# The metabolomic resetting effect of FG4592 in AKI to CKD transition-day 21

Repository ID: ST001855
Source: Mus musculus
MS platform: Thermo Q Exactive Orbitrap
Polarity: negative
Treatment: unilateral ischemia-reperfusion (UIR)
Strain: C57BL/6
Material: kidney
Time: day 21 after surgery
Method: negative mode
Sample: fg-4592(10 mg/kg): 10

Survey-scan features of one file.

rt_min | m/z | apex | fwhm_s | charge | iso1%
12.63 | 504.272 | 5.5e4 | 14 | - | -
12.63 | 116.933 | 3.7e4 | 22 | - | -
12.63 | 456.028 | 3.3e4 | 7 | - | -
12.63 | 441.102 | 3.1e4 | 11 | - | -
12.65 | 114.055 | 5.2e5 | 44 | - | -
12.65 | 118.049 | 4.0e5 | 24 | - | -
12.65 | 142.923 | 3.4e5 | 24 | - | -
12.65 | 166.050 | 2.8e5 | 6 | - | -
12.65 | 149.023 | 6.1e4 | 494 | - | -
12.65 | 577.050 | 5.7e4 | 30 | - | -
12.65 | 432.195 | 4.5e4 | 13 | - | -
12.65 | 178.843 | 4.4e4 | 36 | - | -
12.65 | 163.907 | 3.8e4 | 10 | - | -
12.65 | 210.076 | 3.7e4 | 12 | - | -
12.67 | 536.209 | 5.4e4 | 26 | - | -
12.67 | 138.029 | 4.9e4 | 44 | - | -
12.67 | 335.223 | 4.2e4 | 8 | - | -
12.67 | 168.065 | 3.9e4 | 9 | - | -
12.67 | 119.024 | 3.1e4 | 34 | - | -
12.67 | 132.055 | 3.1e4 | 6 | - | -
12.67 | 801.548 | 3.1e4 | 11 | - | -
12.68 | 153.867 | 1.1e5 | 55 | - | -
12.68 | 167.034 | 6.1e4 | 128 | - | -
12.68 | 452.091 | 5.4e4 | 4 | - | -
12.68 | 134.889 | 5.3e4 | 29 | - | -
12.68 | 518.083 | 4.9e4 | 21 | - | -
12.68 | 156.029 | 3.8e4 | 28 | - | -
12.68 | 457.025 | 3.3e4 | 13 | - | -
12.68 | 109.028 | 3.1e4 | 10 | - | -
12.68 | 143.053 | 3.0e4 | 12 | - | -
12.70 | 311.223 | 7.2e4 | 13 | - | -
12.70 | 199.804 | 6.1e4 | 29 | - | -
12.70 | 602.071 | 4.6e4 | 25 | - | -
12.70 | 123.019 | 4.1e4 | 79 | - | -
12.70 | 185.092 | 3.9e4 | 9 | - | -
12.70 | 163.050 | 3.8e4 | 13 | - | -
12.70 | 206.082 | 3.5e4 | 7 | - | -
12.70 | 185.117 | 3.0e4 | 7 | - | -
12.70 | 299.099 | 3.0e4 | 12 | - | -
12.71 | 297.047 | 3.3e5 | 5 | - | -
12.71 | 149.988 | 6.6e4 | 17 | - | -
12.71 | 200.949 | 5.1e4 | 34 | - | -
12.71 | 299.044 | 4.6e4 | 3 | - | -
12.71 | 160.917 | 3.4e4 | 12 | - | -
12.72 | 452.279 | 7.1e4 | 58 | - | -
12.72 | 241.217 | 6.8e4 | 18 | - | -
12.72 | 512.336 | 5.6e4 | 12 | - | -
12.72 | 424.077 | 5.3e4 | 60 | - | -
12.72 | 178.086 | 3.8e4 | 19 | - | -
12.73 | 155.864 | 8.6e4 | 57 | - | -
12.73 | 150.049 | 4.6e4 | 6 | - | -
12.73 | 393.017 | 3.9e4 | 23 | - | -
12.73 | 123.027 | 3.5e4 | 12 | - | -
12.75 | 486.196 | 3.0e5 | 4 | - | -
12.75 | 612.261 | 1.6e5 | 19 | - | -
12.75 | 505.258 | 8.9e4 | 9 | - | -
12.75 | 558.325 | 6.5e4 | 16 | - | -
12.75 | 124.998 | 5.2e4 | 34 | - | -
12.75 | 422.222 | 4.2e4 | 30 | - | -
12.75 | 419.051 | 4.1e4 | 7 | - | -
12.75 | 477.223 | 3.7e4 | 11 | - | -
12.75 | 152.045 | 3.6e4 | 10 | - | -
12.75 | 172.060 | 3.6e4 | 15 | - | -
12.75 | 101.932 | 3.0e4 | 13 | - | -
12.77 | 630.388 | 5.8e5 | 4 | - | -
12.77 | 126.029 | 1.6e5 | 284 | - | -
12.77 | 596.294 | 1.1e5 | 10 | - | -
12.77 | 313.239 | 8.2e4 | 16 | - | -
12.77 | 598.290 | 5.9e4 | 13 | - | -
12.77 | 361.082 | 4.1e4 | 12 | - | -
12.77 | 179.034 | 3.8e4 | 10 | - | -
12.80 | 148.042 | 4.6e5 | 203 | - | -
12.80 | 118.049 | 4.2e5 | 8 | - | -
12.80 | 540.374 | 1.4e5 | 16 | 1 | 28
12.80 | 529.258 | 8.1e4 | 8 | - | -
12.80 | 409.236 | 5.3e4 | 13 | - | -
12.80 | 115.058 | 4.7e4 | 38 | - | -
12.80 | 598.373 | 4.7e4 | 12 | - | -
12.80 | 467.125 | 4.0e4 | 20 | - | -
12.83 | 566.347 | 6.3e5 | 18 | 1 | 34
12.83 | 240.058 | 3.8e5 | 5 | - | -
12.83 | 608.319 | 2.4e5 | 17 | 1 | 32
12.83 | 277.181 | 1.6e5 | 7 | - | -
12.83 | 550.352 | 1.0e5 | 17 | - | -
12.83 | 160.039 | 8.8e4 | 207 | - | -
12.83 | 191.055 | 8.7e4 | 200 | - | -
12.83 | 157.086 | 7.8e4 | 39 | - | -
12.83 | 212.999 | 6.6e4 | 28 | - | -
12.83 | 135.084 | 5.2e4 | 9 | - | -
12.83 | 169.014 | 4.6e4 | 57 | - | -
12.83 | 159.055 | 3.4e4 | 13 | - | -
12.85 | 530.302 | 3.3e5 | 19 | 1 | 23
12.85 | 557.321 | 2.0e5 | 17 | - | -
12.85 | 147.044 | 8.7e4 | 87 | - | -
12.85 | 613.264 | 6.3e4 | 12 | - | -
12.85 | 160.060 | 6.3e4 | 71 | - | -
12.85 | 676.309 | 6.2e4 | 13 | - | -
12.85 | 147.019 | 4.7e4 | 77 | - | -
12.85 | 387.115 | 4.3e4 | 31 | - | -
12.85 | 280.237 | 4.2e4 | 23 | - | -
